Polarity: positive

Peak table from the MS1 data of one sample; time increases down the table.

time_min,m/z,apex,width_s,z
18.60,117.936,2.8e1,8,-
18.60,100.934,1.3e1,5,-
18.61,105.961,7.1e0,2,-
18.62,135.948,1.9e1,9,-
18.62,107.952,1.1e1,3,-
18.62,136.956,3.0e0,3,-
18.62,151.951,3.0e0,3,-
18.62,130.011,2.0e0,4,-
18.64,117.939,3.0e1,11,-
18.64,101.041,2.0e0,2,-
18.65,154.968,8.1e0,5,-
18.65,131.980,4.1e0,4,-
18.65,410.809,4.1e0,4,-
18.65,100.960,3.8e0,3,-
18.65,130.011,2.0e0,4,-
18.67,105.967,4.1e0,3,-
18.67,111.035,3.8e0,3,-
18.68,156.972,8.1e0,6,-
18.68,471.800,3.0e0,3,-
18.68,251.919,3.0e0,3,-
18.69,139.965,2.7e1,4,-
18.71,258.894,2.4e1,6,-
18.71,146.942,1.5e1,3,-
18.71,101.098,3.0e0,3,-
18.71,141.003,6.1e0,5,-
18.71,199.173,2.0e0,3,-
18.73,100.933,1.2e1,7,-
18.73,112.959,7.1e0,5,-
18.73,245.856,3.0e0,5,-
18.74,142.966,2.6e1,9,-
18.74,453.781,8.1e0,4,-
18.74,338.842,8.1e0,6,-
18.74,140.962,6.2e0,6,-
18.74,218.884,3.0e0,5,-
18.76,107.954,1.0e1,6,-
18.76,139.022,8.8e0,4,-
18.76,146.945,1.9e1,3,-
18.77,154.975,9.2e0,4,-
18.78,186.959,2.6e1,8,-
18.78,144.958,4.1e0,5,-
18.79,182.972,1.5e1,4,-
18.81,107.951,1.7e1,5,-
18.81,114.968,1.5e1,7,-
18.81,157.038,3.0e0,6,-
18.82,126.960,7.1e0,5,-
18.82,253.837,4.1e0,3,-
18.82,119.054,2.0e0,4,-
18.83,159.971,2.4e1,6,-
18.84,163.948,1.3e1,4,-
18.85,258.889,2.3e1,7,-
18.85,154.968,1.0e1,4,-
18.85,410.782,3.0e0,7,-
18.86,156.973,8.1e0,11,-
18.86,111.027,6.1e0,4,-
18.86,223.068,3.2e0,5,-
18.86,157.038,3.0e0,6,-
18.87,358.810,3.0e0,5,-
18.87,338.836,3.0e0,3,-
18.87,106.986,3.0e0,4,-
18.88,111.970,6.1e0,5,-
18.91,146.940,2.0e1,10,-
18.91,107.956,1.3e1,5,-
18.91,130.008,4.1e0,4,-
18.91,410.782,3.0e0,7,-
18.92,186.965,2.7e1,4,-
18.92,135.946,2.5e1,7,-
18.93,258.892,2.7e1,5,-
18.93,246.864,1.9e1,3,-
18.94,112.961,1.0e1,3,-
18.94,363.785,7.1e0,2,-
18.95,115.973,6.1e0,7,-
18.95,101.967,5.1e0,3,-
18.96,117.938,2.8e1,19,-
18.96,114.969,1.5e1,3,-
18.96,100.929,9.7e0,6,-
18.97,158.002,3.9e0,3,-
18.98,163.948,2.0e1,4,-
18.98,185.991,2.0e0,3,-
18.98,131.934,4.1e0,6,-
18.98,139.015,3.0e0,4,-
18.99,135.950,2.5e1,6,-
18.99,101.975,7.5e0,5,-
18.99,101.941,3.0e0,4,-
19.00,145.931,3.5e1,6,-
19.02,146.944,2.1e1,5,-
19.03,126.958,3.0e0,5,-
19.04,108.966,3.0e0,4,-
19.05,110.009,2.0e0,6,-
19.07,117.939,3.2e1,23,-
19.07,262.859,1.2e1,4,-
19.07,111.028,6.8e0,3,-
19.08,143.964,2.8e1,4,-
19.08,154.972,6.1e0,7,-
19.09,117.936,2.7e1,15,-
19.09,263.877,1.3e1,4,-
19.09,453.790,1.0e1,8,-
19.09,137.972,6.1e0,3,-
19.09,146.942,1.7e1,4,-
19.09,111.969,5.1e0,5,-
19.09,110.009,2.0e0,6,-
19.10,107.951,1.4e1,11,-
19.10,112.962,6.4e0,5,-
19.10,412.779,3.0e0,4,-
19.12,100.936,1.0e1,7,-
19.12,102.016,4.5e0,4,-
19.13,135.951,2.8e1,4,-
19.14,128.039,2.0e0,5,-
19.15,149.949,3.0e0,2,-
19.16,142.966,2.6e1,13,-
19.17,128.039,2.0e0,5,-
19.18,139.967,1.7e1,17,-
19.18,236.944,6.1e0,3,-
19.19,139.029,4.1e0,6,-
19.20,111.980,7.1e0,2,-
19.20,115.965,5.1e0,5,-
19.20,136.947,4.7e0,4,-
19.22,143.962,2.4e1,10,-
19.26,414.742,3.0e0,2,-
19.27,111.969,4.1e0,6,-
19.30,186.959,2.4e1,4,-
19.30,171.155,3.0e0,4,-
19.31,147.946,4.0e0,5,-
19.31,135.950,2.7e1,7,-
19.31,223.076,5.1e0,4,-
19.31,129.951,2.0e0,3,-
19.33,102.097,4.1e0,2,-
19.34,100.932,9.5e0,10,-
19.35,130.972,2.7e1,4,-
19.36,246.869,6.1e0,5,-
19.37,111.026,6.1e0,2,-
19.37,213.921,5.1e0,3,-
19.38,186.958,2.7e1,4,-
19.41,258.894,1.3e1,3,-
19.41,184.983,4.2e0,6,-
19.41,470.840,2.0e0,4,-
19.42,159.968,1.0e1,6,-
19.45,263.864,1.1e1,3,-
